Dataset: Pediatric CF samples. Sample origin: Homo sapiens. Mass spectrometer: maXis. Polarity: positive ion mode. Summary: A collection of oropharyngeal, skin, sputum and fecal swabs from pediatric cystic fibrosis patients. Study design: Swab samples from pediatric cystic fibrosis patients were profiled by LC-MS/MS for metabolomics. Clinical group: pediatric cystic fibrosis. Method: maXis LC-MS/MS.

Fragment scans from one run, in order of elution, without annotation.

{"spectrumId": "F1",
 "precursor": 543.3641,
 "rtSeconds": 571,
 "peak_list": [[83.084, 4], [97.060, 7], [107.089, 6], [109.099, 7], [115.069, 5], [123.084, 8], [149.094, 7], [151.108, 7], [161.096, 5], [163.098, 5], [167.107, 5], [179.108, 5], [179.124, 4], [184.104, 6], [195.106, 6], [207.096, 7], [225.153, 5], [249.250, 4], [262.107, 5], [283.261, 5], [350.177, 5], [397.294, 4], [400.240, 5], [485.328, 4], [540.430, 4], [541.359, 13], [541.403, 34], [543.365, 100]]}

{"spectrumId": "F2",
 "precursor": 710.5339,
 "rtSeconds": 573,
 "peak_list": [[143.112, 7], [149.131, 6], [158.082, 13], [159.113, 6], [177.116, 6], [201.165, 25], [213.162, 7], [215.181, 14], [243.178, 7], [278.176, 6], [311.278, 6], [320.219, 6], [321.254, 26], [337.104, 6], [339.265, 58], [340.266, 8], [365.135, 64], [366.136, 17], [367.136, 6], [414.299, 100], [415.303, 40], [416.312, 6], [651.336, 7], [707.397, 85], [707.473, 12], [707.548, 6], [708.398, 47], [708.475, 6]]}

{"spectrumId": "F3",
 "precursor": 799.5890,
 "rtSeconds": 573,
 "peak_list": [[111.116, 7], [117.090, 7], [133.085, 21], [149.098, 10], [163.150, 7], [175.098, 8], [177.113, 15], [219.122, 7], [249.106, 13], [261.220, 8], [328.323, 8], [329.178, 7], [337.094, 13], [338.333, 7], [359.227, 8], [365.134, 34], [401.348, 18], [459.319, 14], [463.307, 7], [463.350, 7], [465.383, 7], [485.330, 7], [501.268, 9], [795.562, 10], [796.558, 12], [797.510, 21], [797.565, 46], [799.588, 100]]}

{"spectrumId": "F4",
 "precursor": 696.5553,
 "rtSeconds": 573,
 "peak_list": [[117.089, 5], [197.152, 5], [221.136, 6], [233.173, 9], [273.194, 5], [285.203, 4], [329.233, 6], [337.105, 8], [358.306, 7], [365.135, 9], [379.246, 6], [380.358, 6], [693.375, 7], [693.454, 100], [694.459, 52], [694.543, 7]]}

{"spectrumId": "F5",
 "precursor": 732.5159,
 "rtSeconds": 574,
 "peak_list": [[133.081, 3], [179.071, 2], [197.085, 3], [225.070, 2], [227.133, 2], [301.211, 3], [313.020, 2], [315.227, 2], [321.241, 2], [329.247, 2], [337.104, 4], [375.190, 2], [415.308, 5], [416.309, 2], [425.143, 3], [445.400, 2], [454.292, 44], [455.290, 9], [597.411, 2], [657.490, 2], [729.474, 2], [729.532, 4], [730.462, 3], [730.500, 4], [730.563, 4], [732.516, 100]]}

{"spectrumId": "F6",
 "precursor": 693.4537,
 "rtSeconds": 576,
 "peak_list": [[125.095, 11], [133.087, 11], [147.113, 11], [167.104, 12], [221.152, 8], [229.028, 10], [259.180, 10], [265.146, 12], [268.152, 8], [337.101, 12], [337.245, 13], [379.358, 12], [409.255, 21], [437.229, 18], [505.342, 13], [507.363, 10], [509.377, 8], [575.396, 11], [647.453, 9], [650.461, 9], [675.456, 8], [679.460, 11], [690.423, 9], [690.489, 21], [691.397, 14], [691.457, 74], [691.490, 75], [693.449, 100]]}

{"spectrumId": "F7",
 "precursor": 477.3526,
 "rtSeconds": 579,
 "peak_list": [[107.088, 4], [109.098, 3], [135.046, 3], [143.108, 3], [147.118, 2], [153.053, 7], [153.086, 3], [154.062, 3], [171.063, 3], [175.103, 3], [186.133, 3], [204.149, 4], [205.089, 3], [221.188, 3], [232.149, 3], [238.150, 3], [311.290, 5], [329.244, 3], [365.202, 5], [383.243, 3], [417.293, 4], [421.347, 3], [431.369, 3], [447.325, 3], [461.341, 3], [475.330, 4], [475.377, 4], [477.356, 100]]}

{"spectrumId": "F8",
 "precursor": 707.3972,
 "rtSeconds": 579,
 "peak_list": [[133.083, 3], [201.165, 2], [225.040, 4], [264.153, 2], [295.007, 3], [296.013, 3], [297.024, 9], [298.024, 3], [315.030, 8], [321.245, 4], [337.104, 4], [339.262, 2], [365.133, 24], [366.134, 7], [369.074, 2], [414.302, 3], [426.141, 2], [505.279, 3], [521.191, 2], [577.270, 6], [651.335, 8], [652.340, 3], [652.437, 2], [653.340, 3], [704.484, 2], [705.486, 8], [705.580, 2], [707.395, 100]]}

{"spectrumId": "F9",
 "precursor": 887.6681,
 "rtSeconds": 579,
 "peak_list": [[421.328, 4], [449.324, 100], [450.329, 12], [451.332, 8], [463.341, 4], [464.349, 5], [475.338, 5], [477.350, 9], [491.366, 8], [885.570, 9], [885.630, 6], [885.680, 5]]}

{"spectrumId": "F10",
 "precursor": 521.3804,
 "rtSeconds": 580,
 "peak_list": [[84.064, 7], [91.056, 7], [113.062, 10], [123.032, 6], [141.061, 10], [149.093, 6], [153.093, 7], [173.077, 16], [187.153, 7], [197.150, 9], [199.137, 7], [208.095, 7], [209.112, 9], [235.097, 8], [237.094, 7], [239.158, 8], [249.107, 10], [252.113, 6], [265.138, 14], [337.261, 7], [340.370, 8], [379.355, 12], [445.265, 6], [451.342, 7], [479.377, 7], [486.365, 7], [519.370, 100], [521.377, 96]]}

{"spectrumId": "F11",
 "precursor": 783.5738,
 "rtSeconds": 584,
 "peak_list": [[393.296, 100], [394.299, 27], [413.265, 67], [414.267, 17], [447.292, 4]]}

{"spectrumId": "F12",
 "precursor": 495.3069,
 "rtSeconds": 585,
 "peak_list": [[94.924, 3], [95.089, 3], [97.103, 3], [105.033, 3], [109.100, 3], [123.079, 3], [123.116, 3], [143.106, 9], [145.110, 4], [150.061, 3], [152.072, 3], [165.090, 4], [177.169, 4], [178.087, 3], [179.067, 4], [184.074, 3], [193.124, 4], [195.172, 4], [209.118, 4], [245.154, 4], [353.266, 9], [389.339, 2], [404.360, 3], [478.433, 4], [492.352, 4], [493.349, 5], [493.390, 3], [495.307, 100]]}

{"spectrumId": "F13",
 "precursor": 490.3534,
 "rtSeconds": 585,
 "peak_list": [[105.033, 12], [143.105, 11], [149.059, 100], [149.112, 4], [150.063, 10], [233.114, 41], [234.116, 9], [307.263, 46], [308.266, 14], [490.356, 7]]}

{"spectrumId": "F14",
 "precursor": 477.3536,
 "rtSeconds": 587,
 "peak_list": [[95.052, 1], [95.083, 1], [96.057, 1], [109.064, 1], [111.080, 2], [121.099, 1], [143.084, 1], [146.107, 1], [149.096, 1], [151.070, 1], [163.160, 1], [166.101, 1], [167.086, 1], [173.098, 1], [175.151, 1], [194.085, 1], [194.108, 1], [215.163, 1], [226.051, 1], [234.112, 1], [236.054, 1], [249.255, 1], [277.298, 1], [302.250, 1], [311.291, 1], [475.369, 1], [475.578, 1], [477.353, 100]]}

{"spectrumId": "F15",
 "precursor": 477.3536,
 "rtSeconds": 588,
 "peak_list": [[95.051, 1], [108.092, 1], [135.114, 1], [145.107, 1], [148.053, 1], [149.058, 1], [149.108, 1], [161.119, 1], [173.087, 1], [179.139, 1], [184.075, 1], [185.130, 1], [193.199, 1], [198.157, 1], [201.169, 1], [213.124, 1], [221.166, 1], [227.218, 1], [235.053, 1], [247.146, 1], [283.032, 1], [337.354, 1], [339.307, 1], [347.177, 2], [404.275, 1], [459.361, 1], [461.336, 1], [477.352, 100]]}

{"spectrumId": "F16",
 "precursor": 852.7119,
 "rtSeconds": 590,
 "peak_list": [[117.088, 5], [133.081, 7], [177.109, 6], [272.263, 5], [283.262, 100], [284.264, 27], [309.129, 5], [309.247, 6], [327.208, 5], [365.145, 4], [437.349, 4], [477.325, 6], [509.388, 5], [575.503, 5], [849.595, 5], [849.693, 6], [850.575, 7], [852.711, 42]]}

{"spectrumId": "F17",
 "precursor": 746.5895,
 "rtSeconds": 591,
 "peak_list": [[133.087, 7], [147.109, 6], [201.164, 10], [209.122, 7], [229.139, 6], [257.222, 7], [296.228, 6], [309.280, 9], [310.276, 7], [311.294, 24], [321.256, 19], [322.264, 7], [337.103, 28], [337.273, 100], [338.103, 7], [338.277, 19], [339.265, 34], [413.297, 10], [421.348, 7], [431.310, 16], [487.269, 6], [553.308, 6], [675.530, 11], [693.536, 15], [743.507, 10], [743.531, 11], [744.528, 10], [744.582, 8]]}

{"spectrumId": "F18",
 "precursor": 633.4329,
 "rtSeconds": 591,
 "peak_list": [[111.078, 6], [152.077, 5], [155.106, 8], [161.135, 5], [173.126, 6], [181.166, 4], [183.104, 5], [187.151, 4], [193.122, 7], [196.148, 5], [199.116, 5], [221.112, 8], [227.197, 9], [244.212, 5], [277.215, 6], [291.154, 5], [294.190, 5], [333.200, 5], [335.215, 5], [349.161, 9], [351.228, 8], [410.347, 5], [477.352, 10], [578.327, 4], [630.434, 5], [631.420, 21], [631.475, 20], [633.432, 100]]}

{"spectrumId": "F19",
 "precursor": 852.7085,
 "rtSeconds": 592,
 "peak_list": [[133.087, 10], [177.113, 12], [283.264, 100], [284.263, 18], [291.229, 5], [309.242, 14], [327.282, 5], [365.131, 9], [534.381, 7], [849.617, 5], [850.574, 5], [852.705, 23]]}

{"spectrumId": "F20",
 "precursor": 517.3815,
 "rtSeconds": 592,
 "peak_list": [[93.069, 4], [95.087, 8], [96.092, 5], [99.079, 5], [105.031, 8], [113.062, 4], [123.116, 5], [126.094, 4], [135.080, 5], [149.057, 6], [160.123, 7], [163.073, 20], [164.079, 4], [165.092, 5], [189.092, 4], [191.176, 5], [193.083, 4], [233.113, 15], [261.146, 100], [262.147, 12], [263.153, 8], [319.260, 44], [319.358, 4], [320.267, 9], [341.298, 5], [351.247, 4], [515.369, 16], [517.387, 45]]}

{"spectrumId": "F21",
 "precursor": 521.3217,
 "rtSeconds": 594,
 "peak_list": [[96.089, 4], [106.051, 4], [109.068, 4], [110.103, 5], [111.117, 8], [113.060, 9], [120.083, 5], [121.071, 5], [121.102, 4], [137.126, 6], [165.053, 5], [165.091, 5], [169.119, 7], [190.085, 6], [191.101, 4], [191.116, 4], [197.154, 4], [201.090, 5], [215.183, 5], [236.125, 4], [237.102, 5], [265.255, 5], [364.310, 5], [518.347, 12], [518.489, 5], [519.323, 5], [519.385, 10], [521.324, 100]]}

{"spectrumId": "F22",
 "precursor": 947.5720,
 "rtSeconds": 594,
 "peak_list": [[133.084, 11], [134.089, 6], [165.089, 10], [177.108, 5], [199.129, 5], [240.135, 5], [249.109, 5], [282.132, 8], [337.110, 5], [351.201, 4], [386.224, 4], [408.228, 4], [491.362, 7], [507.357, 6], [511.376, 9], [555.395, 9], [556.417, 4], [860.042, 4], [938.097, 4], [943.121, 8], [943.619, 20], [944.114, 8], [944.629, 12], [944.675, 13], [945.093, 59], [945.594, 46], [945.707, 17], [947.569, 100]]}

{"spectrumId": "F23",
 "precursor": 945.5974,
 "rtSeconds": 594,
 "peak_list": [[117.093, 8], [133.087, 14], [144.075, 8], [165.091, 14], [177.111, 16], [221.134, 9], [232.126, 11], [239.144, 11], [283.255, 8], [320.180, 8], [337.101, 7], [465.303, 8], [478.364, 6], [511.380, 14], [555.398, 18], [633.427, 6], [722.917, 10], [941.618, 8], [941.715, 15], [941.767, 9], [942.622, 55], [942.720, 7], [942.788, 21], [943.116, 46], [943.511, 7], [943.620, 66], [943.730, 14], [945.589, 100]]}

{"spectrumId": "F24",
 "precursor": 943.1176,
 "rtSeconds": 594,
 "peak_list": [[165.098, 23], [177.109, 31], [188.105, 14], [203.089, 11], [217.121, 10], [283.259, 19], [285.199, 13], [323.679, 10], [372.768, 11], [389.255, 11], [471.801, 12], [485.355, 11], [511.390, 17], [517.378, 21], [555.396, 35], [556.413, 15], [561.412, 10], [566.308, 10], [587.406, 19], [663.484, 10], [719.919, 13], [722.402, 17], [935.607, 15], [939.624, 10], [940.516, 11], [940.617, 21], [940.754, 95], [943.112, 100]]}

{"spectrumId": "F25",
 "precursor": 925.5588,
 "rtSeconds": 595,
 "peak_list": [[133.085, 11], [165.089, 9], [166.091, 5], [177.111, 9], [232.127, 7], [254.141, 9], [311.209, 5], [339.263, 5], [393.197, 6], [555.403, 8], [556.402, 7], [913.092, 6], [915.067, 13], [915.570, 7], [921.107, 9], [921.612, 16], [921.928, 5], [922.008, 93], [922.112, 16], [922.623, 7], [922.754, 35], [923.021, 35], [923.075, 49], [923.582, 71], [923.697, 9], [923.762, 18], [923.975, 6], [925.559, 100]]}

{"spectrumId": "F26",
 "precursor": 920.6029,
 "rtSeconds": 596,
 "peak_list": [[133.085, 30], [165.089, 23], [177.112, 12], [221.135, 13], [232.127, 11], [233.102, 7], [241.127, 7], [254.142, 13], [259.117, 8], [265.108, 6], [274.179, 8], [287.682, 7], [309.279, 17], [327.195, 6], [345.702, 7], [511.373, 12], [512.380, 9], [517.387, 7], [555.404, 17], [556.402, 8], [698.418, 6], [912.600, 8], [916.658, 13], [917.622, 15], [917.682, 9], [918.628, 9], [918.677, 13], [920.604, 100]]}

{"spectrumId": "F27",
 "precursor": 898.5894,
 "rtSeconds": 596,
 "peak_list": [[133.086, 26], [165.090, 22], [166.091, 10], [177.112, 18], [199.127, 7], [201.117, 6], [221.138, 6], [243.156, 8], [249.109, 8], [276.152, 7], [283.263, 14], [293.134, 7], [309.186, 6], [339.718, 7], [511.377, 23], [512.383, 6], [555.398, 33], [556.405, 19], [557.411, 8], [599.433, 7], [675.891, 10], [890.075, 8], [890.576, 14], [893.050, 11], [895.617, 10], [895.702, 13], [896.727, 32], [898.593, 100]]}

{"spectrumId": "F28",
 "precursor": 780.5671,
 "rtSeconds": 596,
 "peak_list": [[87.045, 27], [115.070, 30], [117.091, 70], [157.122, 80], [175.132, 84], [177.112, 26], [233.173, 100], [291.220, 31], [315.284, 30], [323.256, 68], [337.100, 62], [338.103, 29], [349.258, 30], [365.138, 25], [447.286, 31], [464.283, 47], [465.368, 78], [514.358, 27], [563.375, 88], [616.450, 24], [621.414, 41], [679.472, 24], [777.524, 40], [777.575, 42], [778.529, 29], [778.587, 33], [778.630, 43], [780.556, 65]]}

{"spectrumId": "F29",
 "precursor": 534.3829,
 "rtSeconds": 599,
 "peak_list": [[81.085, 2], [92.055, 2], [107.070, 2], [125.135, 2], [127.110, 2], [133.091, 2], [139.073, 2], [166.120, 2], [171.118, 1], [211.170, 2], [212.166, 3], [213.152, 2], [219.090, 1], [249.109, 12], [277.141, 1], [337.096, 2], [439.254, 2], [489.387, 1], [531.373, 3], [534.383, 100]]}

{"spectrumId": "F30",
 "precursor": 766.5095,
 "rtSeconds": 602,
 "peak_list": [[133.087, 50], [165.091, 100], [166.092, 20], [177.112, 52], [188.107, 17], [210.116, 28], [221.137, 24], [249.111, 42], [254.142, 26], [265.107, 17], [283.261, 80], [293.136, 51], [337.103, 27], [359.296, 16], [371.233, 16], [511.375, 79], [512.381, 31], [543.810, 17], [544.313, 15], [546.291, 21], [555.401, 73], [556.405, 35], [757.993, 19], [758.500, 18], [763.526, 16], [764.591, 16], [764.658, 63], [766.512, 90]]}

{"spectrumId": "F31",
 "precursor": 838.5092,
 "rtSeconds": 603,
 "peak_list": [[89.062, 21], [117.096, 18], [166.086, 17], [232.131, 30], [249.108, 22], [265.164, 17], [293.137, 24], [295.229, 17], [309.275, 58], [310.280, 32], [507.374, 22], [511.369, 16], [512.376, 18], [531.360, 19], [555.399, 40], [556.397, 30], [556.436, 16], [613.331, 16], [826.523, 17], [834.642, 26], [834.703, 45], [835.026, 100], [835.540, 56], [835.698, 55], [836.033, 81], [836.536, 55], [836.691, 36], [838.517, 76]]}

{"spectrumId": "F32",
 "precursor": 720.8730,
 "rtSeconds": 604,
 "peak_list": [[115.077, 21], [117.090, 55], [133.086, 42], [157.122, 49], [165.088, 48], [175.132, 100], [177.113, 27], [186.124, 27], [215.138, 18], [221.141, 37], [233.174, 75], [249.111, 27], [262.194, 20], [283.263, 94], [291.216, 40], [293.137, 36], [309.243, 24], [389.253, 29], [438.286, 18], [447.295, 34], [505.332, 45], [511.378, 34], [512.387, 23], [555.405, 29], [563.387, 26], [621.415, 27], [717.498, 37], [718.489, 46]]}

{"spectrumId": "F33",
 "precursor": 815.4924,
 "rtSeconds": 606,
 "peak_list": [[115.076, 29], [117.094, 24], [133.085, 21], [165.091, 26], [175.131, 29], [177.112, 33], [186.121, 16], [215.139, 17], [233.175, 19], [273.184, 17], [365.135, 53], [447.295, 33], [465.141, 19], [471.317, 16], [472.314, 16], [501.356, 29], [511.383, 31], [555.404, 29], [556.400, 18], [679.462, 14], [737.511, 15], [811.602, 16], [812.619, 23], [813.013, 57], [813.075, 26], [813.522, 66], [813.645, 98], [815.499, 100]]}

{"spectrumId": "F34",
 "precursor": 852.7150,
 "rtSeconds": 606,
 "peak_list": [[89.061, 9], [99.047, 4], [133.086, 12], [165.089, 5], [209.150, 5], [221.139, 4], [267.121, 4], [283.262, 100], [284.262, 25], [293.135, 4], [309.243, 7], [429.366, 5], [534.381, 4], [535.396, 10], [555.407, 5], [556.406, 6], [771.481, 4], [852.709, 17]]}

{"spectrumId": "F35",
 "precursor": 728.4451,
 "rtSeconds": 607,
 "peak_list": [[133.085, 21], [149.095, 10], [165.092, 72], [166.091, 22], [177.112, 18], [188.102, 29], [210.116, 24], [232.128, 15], [249.111, 49], [265.104, 10], [276.157, 9], [283.177, 11], [293.137, 46], [414.298, 26], [415.297, 8], [511.372, 20], [512.380, 15], [555.402, 22], [556.406, 15], [613.342, 9], [701.388, 11], [724.961, 24], [725.466, 64], [725.577, 26], [725.965, 19], [726.456, 14], [726.584, 19], [728.444, 100]]}

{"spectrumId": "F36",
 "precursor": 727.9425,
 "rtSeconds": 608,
 "peak_list": [[133.085, 14], [165.090, 34], [166.090, 12], [177.111, 11], [188.103, 20], [210.117, 14], [221.137, 7], [232.127, 14], [249.112, 16], [254.148, 9], [283.173, 8], [293.136, 35], [294.142, 9], [414.303, 9], [502.263, 12], [502.769, 8], [511.377, 19], [512.382, 12], [555.401, 15], [556.405, 13], [724.966, 36], [725.469, 24], [725.495, 25], [725.574, 33], [725.825, 17], [725.963, 22], [726.165, 15], [727.945, 100]]}

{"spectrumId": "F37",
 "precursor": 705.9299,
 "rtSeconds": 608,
 "peak_list": [[133.087, 14], [144.075, 9], [149.097, 9], [165.091, 54], [166.091, 41], [177.112, 17], [188.101, 27], [210.114, 16], [232.128, 18], [249.111, 37], [254.142, 27], [265.104, 8], [293.137, 54], [294.140, 17], [365.134, 42], [366.136, 11], [480.251, 12], [511.379, 34], [512.382, 14], [555.403, 25], [556.405, 10], [657.355, 9], [694.438, 12], [701.391, 16], [702.947, 40], [703.449, 34], [703.951, 23], [705.929, 100]]}

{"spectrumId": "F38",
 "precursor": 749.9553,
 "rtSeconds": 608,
 "peak_list": [[113.130, 8], [133.087, 9], [165.090, 35], [166.087, 15], [175.091, 7], [188.103, 7], [210.115, 14], [239.146, 11], [249.115, 14], [293.135, 10], [309.273, 19], [311.291, 22], [337.102, 100], [338.105, 39], [339.113, 8], [379.237, 8], [435.322, 12], [555.405, 15], [715.565, 14], [745.408, 10], [746.545, 9], [746.653, 10], [746.971, 33], [747.478, 49], [747.530, 21], [747.633, 12], [747.975, 24], [749.956, 80]]}

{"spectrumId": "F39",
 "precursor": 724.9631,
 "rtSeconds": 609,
 "peak_list": [[99.080, 26], [133.086, 31], [165.092, 92], [166.091, 34], [175.132, 50], [177.113, 25], [188.100, 27], [210.116, 34], [221.136, 25], [233.173, 48], [244.162, 37], [249.112, 41], [273.184, 30], [291.215, 21], [293.135, 100], [302.211, 25], [389.250, 37], [505.332, 22], [511.379, 65], [555.400, 54], [556.407, 28], [563.373, 29], [621.422, 30], [679.455, 27], [680.464, 27], [722.510, 35], [722.986, 33], [724.961, 49]]}

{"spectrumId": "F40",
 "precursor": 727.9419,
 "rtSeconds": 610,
 "peak_list": [[89.057, 22], [117.091, 17], [133.090, 28], [144.078, 16], [165.089, 21], [175.097, 15], [210.121, 13], [221.140, 23], [233.173, 19], [249.107, 17], [277.219, 18], [291.218, 15], [293.141, 22], [457.312, 16], [511.378, 24], [512.376, 14], [555.404, 25], [556.398, 20], [568.489, 26], [657.377, 14], [679.443, 22], [724.962, 30], [725.500, 63], [725.563, 86], [725.823, 35], [725.981, 16], [726.165, 48], [727.944, 100]]}

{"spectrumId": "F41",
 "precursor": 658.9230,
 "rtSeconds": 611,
 "peak_list": [[87.043, 8], [133.085, 35], [149.096, 23], [163.110, 9], [165.090, 39], [166.091, 14], [175.099, 9], [177.111, 27], [188.103, 14], [210.114, 10], [221.140, 15], [232.126, 10], [249.112, 100], [250.114, 26], [265.167, 8], [283.169, 8], [293.137, 79], [294.138, 11], [435.220, 8], [511.374, 23], [555.402, 18], [569.312, 9], [611.330, 11], [638.601, 17], [650.409, 11], [655.349, 19], [657.366, 10], [658.919, 16]]}

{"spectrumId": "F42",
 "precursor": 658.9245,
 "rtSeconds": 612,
 "peak_list": [[99.043, 14], [131.067, 18], [133.085, 49], [149.096, 16], [163.112, 26], [165.091, 83], [166.095, 20], [177.113, 34], [188.102, 22], [210.117, 19], [221.137, 15], [243.153, 22], [249.111, 100], [250.114, 32], [293.138, 95], [435.221, 29], [436.235, 14], [511.381, 29], [512.377, 14], [555.412, 24], [556.408, 15], [638.601, 20], [639.613, 25], [655.344, 29], [656.472, 14], [656.612, 15], [657.368, 17], [658.919, 20]]}

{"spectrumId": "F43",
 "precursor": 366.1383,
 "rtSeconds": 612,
 "peak_list": [[105.033, 89], [140.111, 36], [163.073, 45], [175.112, 35], [176.079, 56], [280.176, 39], [282.153, 36], [294.169, 38], [307.092, 28], [364.327, 36], [366.137, 100]]}

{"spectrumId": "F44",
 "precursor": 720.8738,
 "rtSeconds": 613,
 "peak_list": [[115.076, 36], [117.089, 60], [157.121, 61], [175.132, 74], [177.115, 30], [186.122, 31], [233.174, 100], [234.173, 37], [244.165, 40], [283.261, 91], [284.265, 25], [291.217, 55], [293.136, 48], [309.234, 23], [313.196, 33], [389.248, 26], [407.300, 26], [447.294, 57], [505.330, 65], [525.350, 29], [563.375, 87], [621.420, 29], [622.420, 28], [674.501, 30], [679.462, 77], [680.464, 33], [717.484, 65], [718.495, 60]]}

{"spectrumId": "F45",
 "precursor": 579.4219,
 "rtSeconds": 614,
 "peak_list": [[111.119, 9], [123.119, 11], [155.096, 9], [165.088, 9], [175.131, 12], [181.155, 8], [185.150, 8], [201.164, 8], [203.178, 9], [205.119, 9], [211.094, 14], [211.169, 11], [233.117, 9], [261.234, 9], [275.201, 9], [295.199, 12], [295.230, 8], [307.190, 15], [308.193, 8], [319.178, 8], [370.341, 15], [417.343, 9], [561.470, 9], [576.450, 10], [577.402, 32], [577.436, 30], [577.485, 24], [579.419, 100]]}

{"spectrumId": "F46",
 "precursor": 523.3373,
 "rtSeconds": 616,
 "peak_list": [[109.100, 4], [114.084, 2], [121.102, 3], [133.082, 4], [133.102, 3], [145.019, 3], [171.137, 9], [177.110, 4], [190.130, 3], [201.163, 3], [203.047, 3], [206.116, 2], [223.129, 7], [229.171, 5], [242.251, 4], [250.146, 3], [293.215, 3], [309.235, 3], [313.322, 2], [315.230, 3], [327.207, 4], [353.272, 3], [503.406, 4], [520.349, 3], [520.402, 5], [521.380, 18], [521.413, 8], [523.339, 100]]}

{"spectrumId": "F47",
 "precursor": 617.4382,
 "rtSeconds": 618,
 "peak_list": [[123.041, 2], [167.140, 2], [177.091, 2], [189.108, 2], [225.146, 2], [261.142, 4], [265.109, 2], [283.262, 3], [306.142, 2], [322.271, 2], [329.248, 2], [330.140, 2], [331.120, 2], [331.155, 5], [331.191, 2], [333.166, 43], [333.224, 2], [334.176, 8], [335.180, 13], [337.238, 2], [339.252, 3], [362.199, 2], [428.374, 3], [459.358, 2], [561.463, 2], [614.422, 3], [615.421, 30], [617.438, 100]]}

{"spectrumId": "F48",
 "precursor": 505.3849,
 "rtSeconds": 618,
 "peak_list": [[149.096, 9], [153.090, 6], [177.076, 7], [219.101, 10], [221.111, 12], [235.128, 6], [236.125, 6], [237.147, 8], [249.148, 9], [311.248, 7], [321.178, 5], [335.232, 4], [337.103, 5], [355.284, 6], [369.228, 6], [400.363, 6], [432.334, 4], [443.384, 5], [503.407, 7], [505.386, 100]]}

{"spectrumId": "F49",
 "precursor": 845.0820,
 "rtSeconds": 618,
 "peak_list": [[99.081, 13], [117.093, 25], [157.120, 25], [175.131, 28], [186.125, 24], [215.144, 37], [233.174, 23], [244.167, 14], [291.215, 17], [313.195, 14], [331.213, 17], [389.252, 16], [447.294, 50], [505.329, 25], [561.357, 14], [563.373, 15], [621.415, 17], [679.466, 22], [680.466, 13], [737.494, 20], [738.501, 13], [795.547, 16], [841.598, 20], [841.644, 16], [842.109, 15], [842.595, 38], [843.111, 22], [845.078, 100]]}

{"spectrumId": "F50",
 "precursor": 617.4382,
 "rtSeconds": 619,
 "peak_list": [[107.087, 3], [123.043, 2], [125.120, 2], [179.068, 2], [185.148, 2], [193.121, 2], [245.221, 2], [277.209, 2], [279.228, 3], [319.234, 3], [331.162, 5], [331.198, 2], [333.164, 21], [334.164, 5], [335.185, 7], [336.191, 2], [359.180, 5], [359.219, 3], [360.207, 2], [379.320, 2], [397.345, 2], [459.347, 2], [461.353, 2], [573.452, 2], [614.408, 4], [614.479, 2], [615.422, 24], [617.439, 100]]}

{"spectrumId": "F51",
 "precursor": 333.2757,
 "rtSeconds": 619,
 "peak_list": [[91.054, 19], [105.034, 85], [107.098, 8], [149.061, 100], [150.064, 8], [216.170, 7], [249.063, 5], [277.142, 5]]}
